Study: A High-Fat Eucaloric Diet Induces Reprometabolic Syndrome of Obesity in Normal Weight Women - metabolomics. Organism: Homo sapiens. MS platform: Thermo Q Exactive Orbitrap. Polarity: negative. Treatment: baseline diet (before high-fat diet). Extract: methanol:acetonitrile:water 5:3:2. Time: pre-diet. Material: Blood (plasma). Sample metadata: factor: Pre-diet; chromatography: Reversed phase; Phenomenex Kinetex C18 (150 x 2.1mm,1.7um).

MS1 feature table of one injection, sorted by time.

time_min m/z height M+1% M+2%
1.41 208.921 3.6e4 - -
1.41 224.942 3.2e4 - -
1.41 308.933 3.0e4 - -
1.41 230.947 2.0e4 - -
1.41 248.914 1.5e4 - -
1.41 310.936 1.3e4 - -
1.42 230.955 1.1e5 - -
1.42 272.958 5.5e4 - -
1.42 296.920 4.3e4 - -
1.42 338.930 2.4e4 - -
1.42 202.960 1.9e4 - -
1.42 186.929 1.8e4 - -
1.42 246.890 1.6e4 - -
1.42 344.931 1.1e4 - -
1.43 258.943 2.2e5 - -
1.43 326.930 1.8e5 - -
1.43 324.915 9.1e4 - -
1.43 392.902 5.6e4 - -
1.43 252.938 4.5e4 - -
1.43 398.903 2.9e4 - -
1.43 330.915 2.4e4 - -
1.43 364.907 2.4e4 - -
1.43 466.890 2.3e4 - -
1.43 287.941 2.0e4 - -
1.43 266.953 1.5e4 - -
1.43 406.918 1.4e4 - -
1.43 500.882 1.6e4 - -
1.44 104.952 4.6e4 - -
1.44 126.993 3.7e4 - -
1.44 278.924 2.5e4 - -
1.44 140.979 2.2e4 - -
1.44 422.913 3.3e5 - -
1.44 356.941 3.3e5 - -
1.44 368.941 2.6e5 7 -
1.44 490.900 2.6e5 - -
1.44 436.928 2.3e5 - -
1.44 232.965 1.9e5 - -
1.44 424.928 1.8e5 - -
1.44 300.953 1.7e5 - -
1.44 394.918 1.6e5 - -
1.44 462.905 1.3e5 - -
1.44 102.955 1.3e5 - -
1.44 530.893 1.0e5 - -
1.44 128.979 9.7e4 - -
1.44 142.995 7.9e4 - -
1.44 598.880 7.6e4 - -
1.44 476.920 7.4e4 - -
1.44 171.001 7.2e4 - -
1.44 229.019 7.2e4 - -
1.44 408.933 7.0e4 - -
1.44 544.908 6.9e4 - -
1.44 460.890 6.4e4 - -
1.44 244.971 6.2e4 - -
1.44 184.915 5.8e4 - -
1.44 528.877 5.8e4 - -
1.44 340.946 5.8e4 - -
1.44 274.886 4.5e4 - -
1.44 506.932 4.5e4 - -
1.44 492.916 4.2e4 - -
1.44 610.880 4.2e4 - -
1.44 298.943 4.0e4 - -
1.44 238.932 3.7e4 - -
1.44 534.878 3.6e4 - -
1.44 129.975 3.6e4 - -
1.44 568.869 3.0e4 - -
1.44 636.855 2.7e4 - -
1.44 366.931 2.5e4 - -
1.44 320.925 2.4e4 - -
1.44 474.905 2.3e4 - -
1.44 306.919 2.1e4 - -
1.44 398.930 2.0e4 - -
1.44 330.943 1.9e4 - -
1.44 166.011 1.8e4 - -
1.44 131.035 1.8e4 - -
1.44 170.943 1.7e4 - -
1.44 376.921 1.6e4 - -
1.44 155.990 1.5e4 - -
1.45 596.865 5.9e4 - -
1.45 664.852 4.3e4 - -
1.45 666.867 2.9e4 - -
1.45 678.867 2.5e4 - -
1.45 542.892 2.3e4 - -
1.45 154.995 1.5e4 - -
1.46 384.936 2.8e5 6 9
1.46 370.956 2.4e5 - -
1.46 534.926 1.5e5 - -
1.46 558.888 1.5e5 - -
1.46 438.944 1.4e5 - -
1.46 640.891 1.2e5 - -
1.46 626.875 8.8e4 - -
1.46 520.910 7.2e4 - -
1.46 694.862 5.8e4 - -
1.46 746.857 3.2e4 - -
1.46 342.873 2.8e4 - -
1.46 372.915 2.5e4 - -
1.46 438.887 2.5e4 - -
1.46 158.006 2.3e4 - -
1.46 506.874 2.2e4 - -
1.46 423.916 2.2e4 - -
1.46 732.839 2.2e4 - -
1.46 303.972 2.1e4 - -
1.46 68.994 1.8e4 - -
1.46 800.826 1.7e4 - -
1.46 162.030 1.7e4 - -
1.47 234.981 2.7e5 6 -
1.47 504.916 1.9e5 - -
1.47 452.923 1.4e5 - -
1.47 572.903 1.4e5 - -
1.47 602.914 8.4e4 - -
1.47 708.879 7.9e4 - -
1.47 612.896 5.0e4 - -
1.47 588.898 4.3e4 - -
1.47 776.866 4.3e4 - -
1.47 790.881 3.7e4 - -
1.47 680.883 2.8e4 - -
1.47 626.911 2.8e4 - -
1.47 157.051 1.5e4 - -
1.48 398.951 4.1e5 - -
1.48 466.939 2.3e5 9 -
1.48 384.972 1.8e5 - -
1.48 450.944 1.2e5 - -
1.48 452.960 9.5e4 - -
1.48 314.969 5.4e4 - -
1.48 490.936 3.5e4 - -
1.48 199.069 3.3e4 - -
1.48 814.843 3.2e4 - -
1.48 558.922 3.0e4 - -
1.48 312.959 3.0e4 - -
1.48 448.934 2.9e4 - -
1.48 670.903 2.9e4 - -
1.48 304.927 2.8e4 - -
1.48 520.947 2.4e4 - -
1.48 858.868 2.1e4 - -
1.48 394.962 2.1e4 - -
1.48 656.864 2.0e4 - -
1.48 380.946 1.8e4 - -
1.48 468.897 1.6e4 - -
1.48 316.984 3.2e5 7 5
1.48 548.942 1.6e5 - -
1.48 518.931 1.4e5 11 -
1.48 382.956 1.3e5 - -
1.48 586.919 1.2e5 - -
1.48 616.930 9.5e4 - -
1.48 654.906 9.0e4 - -
1.48 464.959 8.4e4 - -
1.48 466.975 8.2e4 - -
1.48 668.922 7.7e4 - -
1.48 722.894 6.0e4 - -
1.48 698.934 4.9e4 - -
1.48 804.898 4.2e4 - -
1.48 157.011 3.8e4 - -
1.48 481.958 3.7e4 - -
1.48 684.918 3.5e4 - -
1.48 328.985 3.0e4 - -
1.48 520.889 2.6e4 - -
1.48 534.962 2.4e4 - -
1.48 872.883 2.2e4 - -
1.48 452.903 2.2e4 - -
1.48 332.968 2.2e4 - -
1.48 602.892 2.1e4 - -
1.48 400.910 2.1e4 - -
1.48 694.897 1.7e4 - -
1.48 530.937 1.6e4 - -
1.48 516.921 1.6e4 - -
1.49 600.935 9.5e4 - -
1.49 126.995 8.0e4 - -
1.49 249.964 7.1e4 - -
1.49 736.910 6.2e4 - -
1.49 126.996 5.9e4 - -
1.49 588.877 2.3e4 - -
1.49 215.009 1.7e4 - -
1.49 828.858 1.5e4 - -
1.50 886.901 2.7e4 - -
1.50 94.003 1.9e4 - -
1.51 166.993 3.7e5 - -
1.51 141.010 1.6e5 - -
1.51 73.015 4.0e4 - -
1.51 818.914 3.4e4 - -
1.51 258.987 3.0e4 - -
1.51 326.975 2.9e4 - -
1.51 99.027 2.9e4 - -
1.51 133.051 2.6e4 - -
1.51 98.043 2.4e4 - -
1.51 264.016 2.2e4 - -
1.51 549.945 2.1e4 - -
1.51 93.990 1.9e4 - -
1.51 480.954 3.1e5 - -
1.51 331.000 2.8e5 7 -
1.51 248.997 2.3e5 - -
1.51 532.947 1.0e5 - -
1.51 712.950 6.2e4 - -
1.51 560.978 5.5e4 - -
1.51 750.926 5.4e4 - -
1.51 246.981 4.2e4 - -
1.51 116.971 3.5e4 - -
1.51 462.949 3.1e4 - -
1.51 616.907 2.7e4 - -
1.51 544.952 2.5e4 - -
1.51 135.055 1.6e4 - -
1.52 576.973 3.3e5 17 -
1.52 658.977 2.7e5 - -
1.52 562.957 2.2e5 16 -
1.52 644.961 2.1e5 19 -
1.52 398.988 1.7e5 - -
1.52 345.016 1.6e5 - -
1.52 630.946 1.4e5 - -
1.52 413.003 1.3e5 - -
1.52 546.963 1.1e5 - -
1.52 614.950 9.4e4 - -
1.52 740.981 9.1e4 - -
1.52 682.938 8.3e4 - -
1.52 396.972 8.2e4 - -
1.52 726.966 8.2e4 - -
1.52 480.991 7.3e4 - -
1.52 696.953 6.9e4 - -
1.52 764.941 6.5e4 - -
1.52 628.966 6.5e4 - -
1.52 478.975 6.0e4 - -
1.52 778.956 4.9e4 - -
1.52 476.965 4.9e4 - -
1.52 846.944 4.7e4 - -
1.52 822.983 4.3e4 - -
1.52 808.968 4.1e4 - -
1.52 860.959 3.9e4 - -
1.52 832.929 3.6e4 - -
1.52 642.981 3.6e4 - -
1.52 836.998 3.5e4 - -
1.52 698.910 3.4e4 - -
1.52 443.003 3.1e4 - -
1.52 626.956 2.9e4 - -
1.52 914.931 2.5e4 - -
1.52 848.904 2.5e4 - -
1.52 900.916 1.8e4 - -
1.52 710.969 3.9e4 - -
1.54 108.005 2.4e4 - -
1.54 292.003 2.2e4 - -
1.54 93.027 1.9e4 - -
1.55 306.027 2.6e5 - -
1.55 141.010 2.3e5 - -
1.55 263.013 2.2e5 - -
1.55 126.995 1.5e5 - -
1.55 127.005 1.4e5 - -
1.55 701.023 1.2e5 19 -
1.55 100.998 1.1e5 - -
1.55 263.980 1.1e5 - -
1.55 754.996 8.3e4 - -
1.55 413.971 5.6e4 - -
1.55 278.996 5.3e4 - -
1.55 410.988 4.4e4 - -
1.55 141.007 4.0e4 - -
1.55 67.986 4.0e4 - -
1.55 659.980 3.8e4 - -
1.55 728.922 3.6e4 - -
1.55 492.991 2.8e4 - -
1.55 690.966 2.5e4 - -
1.55 558.968 2.2e4 - -
1.55 340.990 2.1e4 - -
1.55 504.997 2.1e4 - -
1.55 191.057 2.1e4 - -
1.55 594.946 2.1e4 - -
1.55 605.005 3.9e5 18 6
1.55 619.020 2.8e5 17 -
1.55 672.992 2.5e5 19 -
1.55 551.033 2.4e5 - -
1.55 687.008 2.2e5 19 -
1.55 633.036 8.9e4 24 -
1.55 770.969 5.9e4 - -
1.55 715.039 3.8e4 - -
1.55 490.981 3.5e4 - -
1.55 838.957 3.3e4 - -
1.55 783.026 2.9e4 - -
1.55 792.972 2.8e4 - -
1.55 408.977 2.3e4 - -
1.55 851.014 2.2e4 - -
1.55 724.984 2.0e4 - -
1.55 79.029 2.0e4 - -
1.55 766.899 1.9e4 - -
1.55 574.993 1.8e4 - -
1.55 67.224 1.7e4 - -
1.55 118.931 1.5e4 - -
1.56 92.024 2.7e5 - -
1.56 769.011 6.6e4 - -
1.56 784.985 4.8e4 - -
1.56 151.062 1.9e4 - -
1.58 113.980 1.6e5 - -
1.58 127.995 1.5e5 - -
1.58 195.991 7.2e4 - -
1.58 124.000 6.4e4 - -
1.58 82.002 5.9e4 - -
1.58 113.992 5.7e4 - -
1.58 109.985 4.4e4 - -
1.58 155.032 2.3e4 - -
1.58 130.050 2.2e4 - -
1.58 83.010 2.0e4 - -
1.59 620.979 3.6e5 14 10
1.59 606.963 3.2e5 16 11
1.59 634.994 2.4e5 18 -
1.59 277.995 1.9e5 - -
1.59 702.982 1.9e5 15 -
1.59 388.030 1.4e5 26 -
1.59 660.936 1.1e5 - -
1.59 716.997 9.4e4 28 -
1.59 213.085 9.3e4 - -
1.59 649.010 9.2e4 - -
1.59 756.954 6.5e4 - -
1.59 360.990 5.8e4 - -
1.59 646.920 5.3e4 - -
1.59 227.101 4.5e4 - -
1.59 185.017 4.4e4 - -
1.59 664.984 4.4e4 - -
1.59 552.036 4.2e4 - -
1.59 800.959 4.2e4 - -
1.59 264.981 3.4e4 - -
1.59 852.972 3.3e4 - -
1.59 153.030 2.8e4 - -
1.59 794.930 2.7e4 - -
1.59 731.013 2.7e4 - -
1.59 684.896 2.5e4 - -
1.59 485.003 3.1e5 12 7
1.59 592.947 2.2e5 12 -
1.59 486.962 1.9e5 - -
1.59 688.966 1.8e5 19 -
1.59 568.965 1.7e5 - -
1.59 636.953 1.7e5 16 -
1.59 567.007 1.7e5 22 -
1.59 622.937 1.6e5 - -
1.59 674.951 1.4e5 21 -
1.59 578.931 1.3e5 - -
1.59 718.956 1.0e5 - -
1.59 650.968 9.7e4 - -
1.59 690.925 8.8e4 - -
1.59 582.981 6.2e4 - -
1.59 742.939 5.7e4 - -
1.59 772.929 5.3e4 - -
1.59 732.972 5.1e4 - -
1.59 786.944 5.0e4 - -
1.59 758.913 4.2e4 - -
1.59 576.952 3.9e4 - -
1.59 494.950 3.8e4 - -
1.59 802.918 3.7e4 - -
1.59 511.947 3.5e4 - -
1.59 181.976 3.5e4 - -
1.59 630.923 3.4e4 - -
1.59 466.918 3.2e4 - -
1.59 277.987 2.6e4 - -
1.59 854.930 2.6e4 - -
1.59 492.939 2.4e4 - -
1.59 868.946 2.3e4 - -
1.60 840.914 2.9e4 - -
1.60 705.943 2.5e4 - -
1.60 168.041 2.0e4 - -
1.61 472.986 5.1e4 - -
1.61 570.964 2.4e4 - -
1.62 238.994 3.4e5 10 -
1.62 510.944 3.2e5 - -
1.62 428.941 2.7e5 - -
1.62 472.946 2.5e5 13 15
1.62 540.934 2.5e5 9 -
1.62 554.949 2.3e5 16 19
1.62 129.004 2.2e5 - -
1.62 496.928 1.9e5 - -
1.62 608.921 1.7e5 - -
1.62 418.975 1.6e5 - -
1.62 114.989 1.2e5 - -
1.62 704.940 1.1e5 - -
1.62 141.023 1.0e5 - -
1.62 500.978 9.6e4 - -
1.62 375.973 9.5e4 - -
1.62 376.966 8.0e4 - -
1.62 720.915 7.0e4 - -
1.62 294.964 6.6e4 - -
1.62 706.899 6.3e4 - -
1.62 428.976 5.5e4 - -
1.62 548.921 5.5e4 - -
1.62 444.953 5.2e4 - -
1.62 584.939 5.1e4 - -
1.62 322.995 5.0e4 - -
1.62 526.957 5.0e4 - -
1.62 652.926 4.9e4 - -
1.62 73.039 4.9e4 - -
1.62 140.970 4.7e4 - -
1.62 562.936 4.7e4 - -
1.62 142.011 4.4e4 - -
1.62 405.962 4.0e4 - -
1.62 211.008 3.6e4 - -
1.62 638.951 3.6e4 - -
1.62 616.908 3.6e4 - -
1.62 480.934 3.6e4 - -
1.62 460.927 3.5e4 - -
1.62 113.071 3.5e4 - -
1.62 516.951 3.3e4 - -
1.62 734.930 3.1e4 - -
1.62 578.910 3.0e4 - -
1.62 107.043 3.0e4 - -
1.62 646.897 2.9e4 - -
1.62 632.903 2.9e4 - -
1.62 624.936 2.9e4 - -
1.62 142.025 2.9e4 - -
1.62 487.965 2.9e4 - -
1.62 115.005 2.8e4 - -
